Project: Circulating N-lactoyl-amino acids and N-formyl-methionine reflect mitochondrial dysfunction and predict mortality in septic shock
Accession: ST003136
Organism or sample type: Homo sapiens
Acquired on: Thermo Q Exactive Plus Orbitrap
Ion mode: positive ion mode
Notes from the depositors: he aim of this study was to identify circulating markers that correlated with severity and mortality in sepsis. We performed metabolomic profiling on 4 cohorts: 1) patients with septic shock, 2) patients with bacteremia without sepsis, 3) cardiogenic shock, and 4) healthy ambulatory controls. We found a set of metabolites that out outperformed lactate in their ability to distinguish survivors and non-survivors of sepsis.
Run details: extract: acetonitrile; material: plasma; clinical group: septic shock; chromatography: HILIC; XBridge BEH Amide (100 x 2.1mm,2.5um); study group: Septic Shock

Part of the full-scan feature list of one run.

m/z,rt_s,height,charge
305.110,173,1.4e5,-
411.123,173,8.9e4,-
167.074,173,7.5e4,-
131.045,173,5.7e4,-
360.274,174,1.9e5,1
262.128,174,1.4e5,-
450.321,174,1.2e5,-
312.126,174,9.9e4,-
200.037,174,9.1e4,-
161.092,174,5.1e4,-
430.250,174,5.1e4,-
560.114,175,9.6e5,1
445.160,175,8.3e5,1
304.056,175,6.2e5,1
191.053,175,5.0e5,-
359.126,175,3.2e5,1
162.055,175,3.2e5,1
303.170,175,3.1e5,1
174.055,175,1.5e5,-
432.310,175,1.5e5,-
584.258,175,1.4e5,-
472.303,175,1.2e5,1
522.077,175,1.1e5,-
428.069,175,1.0e5,-
414.300,175,9.9e4,-
393.056,175,8.4e4,-
413.119,175,6.6e4,-
181.062,175,6.6e4,-
585.270,175,6.1e4,-
100.039,175,5.7e4,-
430.161,175,5.4e4,-
301.155,175,5.3e4,-
218.081,175,5.0e4,-
317.186,175,4.8e4,-
230.096,176,8.0e5,1
245.186,176,5.5e4,-
288.087,176,5.2e4,-
150.091,178,2.3e5,-
165.091,178,1.7e5,-
211.133,178,1.2e5,-
77.038,178,1.0e5,-
795.304,178,7.6e4,-
215.070,178,5.4e4,-
197.103,179,4.2e5,1
120.044,179,3.7e5,-
123.044,179,2.6e5,-
137.071,179,2.5e5,-
166.072,179,2.3e5,-
194.130,179,2.3e5,-
168.102,179,2.1e5,-
333.133,179,1.8e5,1
302.162,179,1.7e5,-
336.135,179,1.3e5,-
245.027,179,1.3e5,-
518.174,179,1.1e5,-
185.071,179,1.0e5,-
217.122,179,8.7e4,-
479.229,179,8.2e4,-
230.048,179,7.5e4,-
134.060,179,7.0e4,-
269.088,179,6.9e4,-
246.152,179,6.8e4,-
656.198,179,5.8e4,-
188.054,179,5.7e4,-
281.147,179,5.7e4,-
520.153,179,4.8e4,-
308.085,180,9.1e5,1
112.051,180,6.8e5,1
270.040,180,6.1e5,1
271.165,180,6.0e5,-
321.059,180,4.2e5,1
583.254,180,3.8e5,-
410.129,180,3.2e5,-
206.117,180,3.1e5,1
324.059,180,2.8e5,-
195.076,180,2.7e5,1
351.144,180,2.7e5,1
423.105,180,2.5e5,1
186.051,180,2.1e5,-
366.100,180,1.8e5,1
236.128,180,1.5e5,-
235.133,180,1.5e5,-
141.139,180,1.4e5,-
125.071,180,1.3e5,-
202.047,180,8.3e4,-
691.242,180,7.7e4,-
370.064,180,6.9e4,-
291.131,180,6.8e4,-
472.163,180,5.7e4,-
156.077,180,5.5e4,-
604.309,180,4.7e4,-
204.102,181,9.2e5,1
136.062,181,3.8e5,-
341.157,181,2.8e5,-
138.066,181,6.4e4,-
180.075,181,6.4e4,-
335.067,181,6.4e4,-
315.134,181,6.2e4,-
173.043,181,6.2e4,-
621.232,181,5.3e4,-
629.142,181,5.2e4,-
246.108,182,2.6e5,-
299.139,182,2.0e5,1
279.131,184,4.1e5,1
128.071,184,8.4e4,-
130.050,184,6.0e4,-
261.098,184,6.0e4,-
442.152,184,6.0e4,-
110.071,184,5.5e4,-
599.249,184,5.0e4,-
295.106,184,4.9e4,-
155.081,185,1.4e5,-
160.133,185,1.3e5,-
122.081,186,6.3e5,-
441.124,186,1.2e5,-
529.190,186,6.7e4,-
417.165,186,6.3e4,-
545.185,187,3.3e5,1
200.054,187,3.0e5,-
257.149,187,2.2e5,-
160.025,187,1.6e5,-
181.060,187,1.6e5,-
88.051,187,1.5e5,-
305.197,187,1.3e5,-
498.189,187,1.2e5,-
543.169,187,1.1e5,-
174.102,187,1.1e5,-
361.121,187,8.7e4,-
104.992,187,8.6e4,-
358.192,187,8.6e4,-
206.045,187,8.1e4,-
422.182,187,7.4e4,-
286.185,187,6.4e4,-
167.070,187,4.9e4,-
273.084,188,5.9e5,1
138.043,188,5.7e5,-
188.070,188,5.2e5,1
224.029,188,3.1e5,-
181.009,188,1.4e5,-
379.193,188,1.1e5,-
403.087,188,1.1e5,-
195.099,188,9.7e4,-
402.285,188,7.8e4,-
523.203,188,7.6e4,-
110.035,188,6.4e4,-
126.066,188,6.1e4,-
318.181,188,6.0e4,-
240.003,188,5.4e4,-
257.113,189,5.1e5,1
138.055,189,1.9e5,-
202.143,189,1.7e5,-
431.128,189,1.5e5,-
530.103,189,1.0e5,-
403.179,189,7.3e4,-
481.017,189,7.0e4,-
180.075,189,6.0e4,-
332.243,191,6.4e5,-
121.032,191,3.1e5,-
137.051,191,2.9e5,-
174.998,191,2.8e5,-
456.310,191,2.6e5,1
600.346,191,2.4e5,1
274.201,191,1.6e5,-
251.102,191,1.2e5,-
186.076,191,1.0e5,-
645.136,191,7.3e4,-
145.079,192,5.9e5,-
386.152,192,2.8e5,-
267.008,192,2.5e5,-
193.162,192,2.3e5,-
158.118,192,2.2e5,-
522.205,193,1.3e5,-
284.185,194,8.9e5,1
370.171,194,4.9e5,-
227.010,194,2.3e5,-
113.034,194,1.9e5,-
210.120,194,1.8e5,-
544.187,194,1.2e5,-
500.223,195,8.2e5,1
100.075,195,4.6e5,-
258.108,195,1.7e5,-
333.246,195,1.6e5,-
71.048,195,1.4e5,-
370.207,195,9.2e4,-
475.210,196,7.1e5,1
152.022,196,4.3e5,-
179.106,196,3.7e5,-
155.093,196,3.0e5,-
122.060,196,2.7e5,-
104.107,196,2.3e5,-
256.299,196,1.9e5,-
307.065,196,1.9e5,-
86.069,196,1.2e5,-
92.037,196,1.1e5,-
172.119,198,9.6e5,-
371.167,198,3.6e5,-
186.069,198,2.5e5,-
226.082,198,1.7e5,-
357.133,198,1.2e5,-
489.937,198,1.1e5,-
